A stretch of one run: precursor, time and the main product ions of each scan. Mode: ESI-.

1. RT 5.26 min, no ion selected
480.3:9 489.3:100 508.4:18 519.0:9 540.7:22 568.3:17 664.0:11

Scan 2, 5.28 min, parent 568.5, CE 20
224.1:6 281.2:4 282.2:7 283.2:100 283.8:6 311.0:2 341.0:3 364.9:3 384.9:8 387.1:3 402.9:2 404.9:5 408.8:2 424.9:3 462.9:2 482.9:2 488.9:4 508.2:35 528.8:3 548.9:4 568.9:17

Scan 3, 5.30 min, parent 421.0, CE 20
227.1:3 229.0:3 245.0:3 257.0:5 276.9:4 301.0:4 301.2:6 307.0:4 313.0:7 315.0:14 317.0:14 317.5:3 321.0:11 333.0:8 336.9:11 341.0:24 343.2:10 352.8:13 354.9:4 357.0:4 360.9:20 374.7:8 375.2:3 377.2:3 380.9:22 400.9:19 402.9:4 421.0:100

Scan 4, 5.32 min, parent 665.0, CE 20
339.0:22 386.9:24 388.9:24 401.0:29 420.9:38 428.8:33 440.9:46 452.9:24 459.0:36 460.9:72 476.9:33 478.9:46 480.9:61 484.9:24 492.2:41 498.9:41 500.9:45 520.9:45 540.9:35 544.9:45 564.9:52 584.9:26 585.3:34 604.9:55 624.9:55 644.9:61 646.8:24 664.9:100

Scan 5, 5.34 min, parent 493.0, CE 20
243.1:15 298.7:13 301.0:23 305.0:18 308.9:26 316.9:15 325.0:16 329.0:15 337.0:44 342.9:12 345.0:13 346.9:24 348.9:23 353.0:16 367.0:17 369.1:16 373.0:29 389.0:24 392.9:23 412.9:60 429.0:22 433.0:48 447.2:12 452.9:50 454.9:15 472.9:54 492.9:100 493.1:56

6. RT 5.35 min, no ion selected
489.3:100 568.7:4 662.9:4

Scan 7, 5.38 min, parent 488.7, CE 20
283.1:100 428.9:3 448.9:3 468.9:3 488.9:8

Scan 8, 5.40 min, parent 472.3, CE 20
172.1:100 173.0:6 195.3:3 219.1:4 221.2:4 283.3:22 307.0:5 314.2:6 332.9:5 346.1:4 346.9:7 353.1:11 362.9:2 371.9:4 392.9:4 412.0:3 413.0:7 415.2:3 431.9:10 432.9:3 451.9:11 472.1:34

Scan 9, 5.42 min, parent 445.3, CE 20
172.1:21 187.0:20 241.0:14 257.0:15 272.9:21 297.3:12 299.0:28 301.0:94 303.0:23 316.9:32 319.0:22 321.0:25 323.0:16 325.0:46 335.1:13 341.0:24 345.0:40 357.0:17 357.2:14 361.0:14 364.9:62 377.0:14 384.9:77 404.9:83 425.0:100 425.3:17 427.2:30 445.5:19

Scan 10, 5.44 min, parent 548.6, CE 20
313.1:14 316.9:11 335.0:8 339.0:7 343.0:13 345.0:18 351.0:8 357.0:20 363.0:13 364.9:22 369.0:8 380.9:12 384.9:44 393.0:8 402.9:8 405.0:25 422.9:8 425.0:21 428.9:8 444.9:37 448.9:11 469.0:29 480.9:8 482.9:11 488.9:48 508.9:21 528.8:33 548.9:100

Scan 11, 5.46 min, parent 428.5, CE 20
169.0:4 171.0:7 238.9:4 255.1:5 265.0:4 283.0:4 287.0:5 301.0:4 304.9:11 306.9:6 324.2:100 324.5:4 325.0:14 329.0:9 341.0:5 343.0:9 344.9:11 348.9:14 360.9:4 363.2:7 365.0:6 369.0:25 381.2:15 382.2:5 388.9:25 408.9:26 411.0:7 428.2:37

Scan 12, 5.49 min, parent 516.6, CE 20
305.0:9 313.0:15 317.0:9 329.0:13 333.0:12 349.0:12 350.9:11 352.9:35 356.9:10 361.0:13 368.9:13 371.0:20 372.9:36 377.0:19 389.0:9 390.9:15 392.9:26 397.0:11 412.9:12 416.9:21 432.9:10 436.9:20 456.9:42 476.9:33 496.9:30 498.9:11 516.2:21 516.9:100

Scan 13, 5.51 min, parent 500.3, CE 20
127.1:14 172.1:69 243.0:100 262.9:18 282.2:30 305.0:18 312.3:20 316.1:15 326.1:36 327.2:25 329.1:19 336.0:20 337.1:39 354.2:27 356.0:56 356.9:39 374.9:17 376.9:27 396.0:32 419.9:18 436.7:27 439.9:31 440.9:30 459.9:27 479.9:24 500.0:51 500.2:26 500.4:23

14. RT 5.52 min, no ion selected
407.6:40 472.4:80 480.3:53 489.7:100 499.8:27 509.0:93 518.7:60 568.7:60 792.0:80

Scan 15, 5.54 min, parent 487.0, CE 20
299.0:12 303.0:61 316.9:21 319.0:9 321.0:13 323.0:69 323.4:8 325.1:8 327.0:12 341.2:14 343.0:54 357.0:12 361.0:21 362.9:29 367.0:16 381.0:15 383.0:34 384.9:16 387.0:23 398.9:10 402.9:16 406.9:36 423.0:13 426.9:38 446.9:21 466.9:48 486.9:100 487.2:39

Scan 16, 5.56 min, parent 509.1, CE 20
284.2:11 313.0:8 317.0:9 319.0:8 321.1:8 325.0:29 338.9:10 341.0:8 343.0:9 345.0:12 357.0:8 361.0:12 365.0:15 368.9:11 379.0:8 383.0:8 385.0:18 389.0:17 402.9:10 404.9:12 408.9:13 428.9:17 448.9:23 468.9:26 488.9:35 490.7:8 508.9:100 509.4:15

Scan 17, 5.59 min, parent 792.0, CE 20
306.0:39 323.1:28 326.1:33 328.9:25 330.0:28 384.9:24 395.0:27 401.0:28 435.1:25 454.9:31 456.0:28 468.0:29 480.0:28 496.0:30 507.9:41 514.9:41 526.8:30 556.9:28 563.9:24 589.9:25 605.8:28 607.9:28 625.8:44 648.0:25 711.8:24 771.9:39 791.8:100 792.2:33

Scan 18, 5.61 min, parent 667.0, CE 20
319.1:20 345.0:19 350.9:15 371.9:17 390.9:24 397.0:14 399.0:20 402.9:14 409.0:20 423.0:17 435.8:13 442.9:25 446.9:17 460.9:21 468.9:18 480.9:16 486.9:16 494.9:20 502.9:34 519.0:15 526.9:16 566.9:26 586.9:15 587.0:15 626.9:49 646.8:27 647.1:13 666.9:100

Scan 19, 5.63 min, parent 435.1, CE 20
167.0:4 173.1:4 227.0:4 243.1:3 250.9:3 271.0:6 287.0:3 290.9:4 306.9:3 307.1:6 311.0:25 314.9:11 317.0:5 323.1:4 327.0:4 329.0:6 331.0:8 335.0:11 349.0:3 350.9:5 351.1:5 355.0:13 366.9:7 371.0:6 375.0:19 394.9:18 414.9:24 435.0:100

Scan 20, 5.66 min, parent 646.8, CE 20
301.0:4 327.0:7 359.0:4 370.9:4 382.9:4 390.9:4 394.9:4 414.9:4 422.9:11 434.9:4 437.0:6 439.0:6 443.0:10 463.0:8 473.2:100 474.2:29 482.9:8 486.9:4 502.9:6 506.9:4 522.8:7 526.9:8 546.9:8 566.8:5 586.9:9 607.0:11 626.9:15 646.9:32

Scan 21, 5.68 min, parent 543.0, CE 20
303.0:14 319.0:25 321.0:13 331.0:12 339.0:37 350.9:13 355.0:13 357.0:14 359.0:25 366.9:12 376.9:25 379.0:26 381.0:15 395.0:13 398.9:20 402.9:17 418.9:41 422.9:27 438.9:22 443.0:26 462.9:27 482.9:22 484.9:13 497.2:13 502.9:28 522.9:36 524.9:15 542.9:100

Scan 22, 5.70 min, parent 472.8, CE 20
299.2:1 303.0:1 307.0:1 309.0:3 325.0:2 329.0:8 341.1:2 342.9:2 347.0:2 349.0:5 365.0:2 366.9:2 368.9:3 372.9:2 374.9:1 385.1:2 387.0:2 388.9:2 392.9:4 404.9:1 412.9:5 424.9:1 429.0:1 432.9:4 452.9:5 453.5:1 454.8:1 473.2:100

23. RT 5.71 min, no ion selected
407.5:7 428.1:19 480.4:36 489.5:26 500.0:14 508.6:21 517.8:21 568.8:100 647.2:14 669.0:7

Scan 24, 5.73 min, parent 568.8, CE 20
283.3:96 284.2:56 300.9:19 337.0:18 342.9:12 345.0:15 356.9:18 361.0:13 362.9:17 364.9:48 370.9:28 375.1:20 380.9:13 385.0:49 403.0:28 404.9:36 424.9:22 428.9:29 440.9:12 448.9:25 464.9:17 468.9:39 488.9:29 508.9:35 509.2:33 528.9:35 548.9:55 568.9:100

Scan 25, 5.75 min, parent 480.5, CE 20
283.2:100 283.7:5 317.0:12 319.0:5 321.0:5 327.0:5 329.0:7 333.0:9 337.0:15 339.0:6 355.0:5 356.9:14 358.9:8 361.0:8 372.9:6 374.9:6 377.0:10 380.9:19 392.9:5 398.9:5 400.9:13 412.8:7 420.9:14 434.7:6 440.9:17 460.9:22 462.9:5 480.2:29

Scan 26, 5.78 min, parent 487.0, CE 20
301.0:7 303.0:38 304.9:8 313.0:8 317.0:15 323.0:57 333.0:6 340.9:9 342.9:58 346.9:13 355.0:7 358.9:7 360.9:14 363.0:21 363.1:10 367.0:10 368.9:6 381.0:7 382.9:14 386.9:24 398.9:8 403.0:10 406.9:39 426.9:29 446.9:29 466.9:29 486.9:45 487.2:100

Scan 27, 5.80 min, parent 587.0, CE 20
335.0:16 337.0:17 359.0:14 362.9:24 365.0:12 378.9:16 382.9:16 400.9:10 402.9:36 420.9:16 423.0:23 426.9:11 429.0:14 441.0:14 443.0:16 446.9:15 454.8:14 462.9:20 467.0:9 483.0:10 486.9:15 504.9:11 506.9:15 526.9:31 546.9:24 548.9:10 566.9:35 586.9:100

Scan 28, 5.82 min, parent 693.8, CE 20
255.2:25 320.0:23 322.9:51 357.1:39 361.0:22 381.1:31 394.0:34 400.9:40 413.9:25 419.9:36 422.9:25 425.9:41 430.0:52 433.9:39 456.0:31 484.0:39 487.9:29 489.9:64 508.0:48 509.9:47 569.9:29 593.8:84 633.9:71 653.9:45 655.9:24 673.9:76 693.9:100 694.2:80

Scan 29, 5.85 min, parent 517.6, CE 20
172.1:13 197.3:12 214.1:19 281.0:24 287.1:12 299.2:19 301.2:15 305.0:26 311.1:24 314.0:15 328.0:12 333.9:17 341.0:15 344.9:13 352.9:17 354.0:15 374.0:35 378.0:13 390.0:16 391.9:12 397.9:19 412.0:17 417.9:12 437.9:13 477.9:29 497.9:26 517.2:63 517.9:100

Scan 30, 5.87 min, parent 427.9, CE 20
143.0:4 153.0:5 163.0:5 169.1:7 171.0:10 172.1:6 188.1:4 256.1:4 265.0:5 276.2:4 283.2:10 284.0:8 318.0:8 320.0:4 324.2:67 328.0:4 332.0:4 338.9:5 344.0:10 347.9:18 359.9:4 368.0:8 381.2:10 382.3:9 387.9:16 407.9:21 409.8:4 428.1:100

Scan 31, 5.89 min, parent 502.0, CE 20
177.1:12 191.0:17 211.3:10 214.1:10 278.0:10 298.0:27 329.0:26 329.2:10 330.0:15 336.0:12 338.0:15 343.3:31 344.3:15 345.9:22 358.0:26 378.0:15 381.8:15 387.6:10 393.9:13 399.8:26 402.0:38 417.9:10 421.9:13 441.9:51 461.9:20 481.9:14 501.9:64 502.2:100

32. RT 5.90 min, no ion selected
408.3:19 420.8:47 472.7:81 480.3:47 489.5:26 508.3:100 519.1:74 552.1:14 568.4:30

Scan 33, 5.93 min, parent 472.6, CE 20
172.1:19 283.2:96 298.9:13 301.0:10 305.0:11 309.0:18 313.0:9 316.9:9 321.0:10 325.0:9 329.0:62 333.0:11 340.9:9 344.9:9 348.9:37 353.0:9 365.0:9 366.9:12 368.9:21 372.9:19 392.9:29 405.0:10 409.0:9 412.9:34 432.9:33 452.9:45 472.2:13 472.9:100

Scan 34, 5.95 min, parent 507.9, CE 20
224.0:3 231.0:4 251.0:2 275.0:3 283.2:100 283.7:2 304.2:3 308.0:2 319.0:2 319.9:3 343.9:2 348.0:4 360.0:2 379.9:3 400.0:3 403.9:2 407.9:4 423.9:2 427.9:4 447.9:4 464.0:3 467.9:5 487.9:7 507.9:19 508.2:22

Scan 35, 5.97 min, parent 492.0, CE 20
187.1:15 193.0:24 214.2:9 215.0:36 301.9:16 309.9:12 319.0:19 320.1:13 328.0:23 330.0:9 341.9:8 344.0:9 348.0:11 368.0:21 371.9:7 373.9:8 386.2:7 387.9:7 391.9:19 403.2:18 411.9:22 428.0:17 447.9:12 451.9:24 471.9:20 473.9:12 491.9:56 492.2:100

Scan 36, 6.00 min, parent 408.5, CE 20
201.0:4 209.0:5 217.1:4 223.1:4 227.0:4 257.0:3 265.0:4 281.0:5 285.0:5 301.0:5 303.0:6 305.0:35 309.0:8 313.0:3 321.0:9 323.0:5 325.0:8 325.4:3 329.0:18 341.0:6 345.0:11 349.0:32 360.9:7 368.9:41 388.9:42 390.9:3 408.2:14 408.9:100

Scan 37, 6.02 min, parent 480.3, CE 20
148.1:2 283.2:100 283.8:3 306.9:3 312.1:6 360.0:3 365.0:2 394.9:3 399.9:3 406.2:2 419.9:3 434.8:2 439.9:3 479.9:6 480.2:16

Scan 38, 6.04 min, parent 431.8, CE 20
120.0:9 155.1:16 172.1:9 172.6:9 175.0:47 195.1:5 199.0:9 219.0:18 248.1:9 258.0:5 259.1:9 286.0:8 300.0:7 306.0:6 308.3:18 312.1:11 344.0:6 348.0:17 351.9:14 363.9:6 368.0:7 371.9:18 384.0:5 386.3:5 392.0:32 411.9:31 414.2:7 432.0:100

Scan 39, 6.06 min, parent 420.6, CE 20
172.2:7 211.0:5 229.0:5 231.1:7 249.1:8 269.0:7 275.0:6 291.0:7 301.0:11 305.0:5 313.0:9 315.0:8 317.0:23 321.0:16 333.0:6 336.9:18 340.9:42 343.0:10 352.9:22 359.1:6 359.9:7 361.0:39 372.9:12 374.8:9 380.9:25 400.9:52 403.0:6 420.9:100

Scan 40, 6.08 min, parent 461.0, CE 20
257.0:13 269.0:9 297.2:11 309.0:10 313.0:13 315.0:9 317.0:45 319.0:10 321.0:10 333.0:8 334.9:8 337.0:23 341.0:28 352.9:20 357.0:19 360.9:22 373.0:13 375.0:16 377.0:16 381.0:26 396.9:11 400.3:11 401.0:34 415.1:15 420.9:36 440.9:32 442.9:11 460.9:100

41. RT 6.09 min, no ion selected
422.0:10 427.5:15 456.6:7 472.3:16 480.5:100 489.7:28 508.5:18 518.2:33 552.5:7 559.5:2 569.4:23 871.0:29 989.5:2

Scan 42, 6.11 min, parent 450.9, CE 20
193.0:3 217.0:2 241.0:5 243.0:2 247.2:2 280.9:3 283.0:2 283.2:17 287.0:4 307.0:13 309.0:2 322.9:8 325.0:3 326.9:13 331.1:6 343.0:3 346.9:5 351.0:7 362.9:2 366.9:4 371.0:10 387.1:5 390.9:13 405.2:14 410.9:13 431.0:8 450.9:9 451.2:100

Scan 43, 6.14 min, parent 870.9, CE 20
343.0:26 351.0:29 353.0:40 381.1:38 442.0:26 447.0:35 490.9:27 498.9:44 520.9:56 544.9:38 564.9:54 575.0:26 586.9:41 604.9:26 606.8:32 626.9:37 640.8:60 646.9:30 664.9:38 666.8:50 686.9:47 707.0:30 726.8:39 750.9:32 790.9:62 850.8:58 853.0:38 870.8:100

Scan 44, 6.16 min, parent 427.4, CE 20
113.1:16 192.9:17 219.0:21 234.9:14 263.0:19 283.0:16 297.2:14 298.9:25 301.0:19 303.0:25 304.9:28 307.0:65 323.0:25 327.0:57 331.0:23 339.1:59 340.0:13 342.9:36 347.0:62 359.0:37 367.0:98 367.9:13 378.9:14 381.2:18 382.9:12 387.0:81 406.9:67 427.2:100

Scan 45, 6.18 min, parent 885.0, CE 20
301.3:24 304.9:36 364.9:16 368.9:33 401.0:20 408.0:16 425.0:18 440.9:21 460.9:29 492.9:24 512.8:19 520.8:16 522.9:24 550.8:23 558.9:37 590.8:22 600.8:20 613.0:23 616.9:26 636.8:20 656.9:22 680.8:24 704.8:17 724.9:22 844.7:31 864.8:48 884.8:100 885.3:20

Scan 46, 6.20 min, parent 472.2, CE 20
172.2:13 195.0:3 215.0:4 283.3:100 299.1:5 300.0:7 304.0:6 305.0:9 308.0:17 309.9:6 316.9:5 324.0:8 326.1:7 328.1:3 334.0:3 348.0:5 352.0:4 367.9:4 372.0:5 384.0:6 387.9:3 391.9:5 408.0:5 411.9:17 431.9:16 444.1:3 452.0:4 472.2:51

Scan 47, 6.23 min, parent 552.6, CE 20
166.0:34 302.2:9 307.0:12 319.0:17 325.0:19 331.0:10 345.0:22 348.9:10 356.2:9 367.0:18 369.0:28 385.0:10 389.0:30 403.3:9 408.9:12 413.0:16 425.0:15 428.9:9 432.9:16 452.9:22 472.9:17 492.3:19 492.9:29 512.9:28 532.9:14 534.9:9 552.3:20 552.9:100

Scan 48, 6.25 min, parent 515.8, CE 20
214.1:21 237.0:16 304.0:18 307.9:33 312.1:37 317.0:54 320.0:29 324.0:17 331.9:78 341.0:14 343.2:23 343.9:18 348.9:35 350.0:16 351.9:63 360.0:18 369.9:15 371.9:21 395.9:25 411.9:15 412.9:15 415.9:45 435.9:44 438.0:15 455.9:36 475.9:31 495.9:59 515.9:100

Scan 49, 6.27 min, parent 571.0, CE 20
299.0:18 301.0:22 307.0:20 309.0:24 319.0:20 323.0:34 342.9:43 346.9:28 348.9:21 359.0:30 361.0:18 362.9:32 387.0:19 396.9:19 401.0:17 407.0:45 410.9:20 424.9:34 427.0:34 443.0:24 446.9:24 450.9:29 466.9:19 490.9:38 510.9:58 530.9:49 550.9:56 570.9:100

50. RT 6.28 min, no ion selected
472.2:4 480.2:100 508.6:5 518.5:3 568.6:14 712.0:8

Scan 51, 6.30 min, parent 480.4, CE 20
196.1:4 283.2:100 283.7:8 480.2:16

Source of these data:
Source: Mus musculus
Mass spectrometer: ABI Sciex 5500 QTrap
Time: embryonic day 18.5
Method: precursor scan 283, negative mode, C18
Material: embryonic eye lens
Genotype: wild type
Run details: chromatography: Reversed phase; Thermo Accucore C18 (100 x 4.6mm, 2um); sample source: Eye lens tissue
Dataset: Deficiency in glutathione peroxidase 4 (GPX4) results in abnormal lens development and newborn cataract
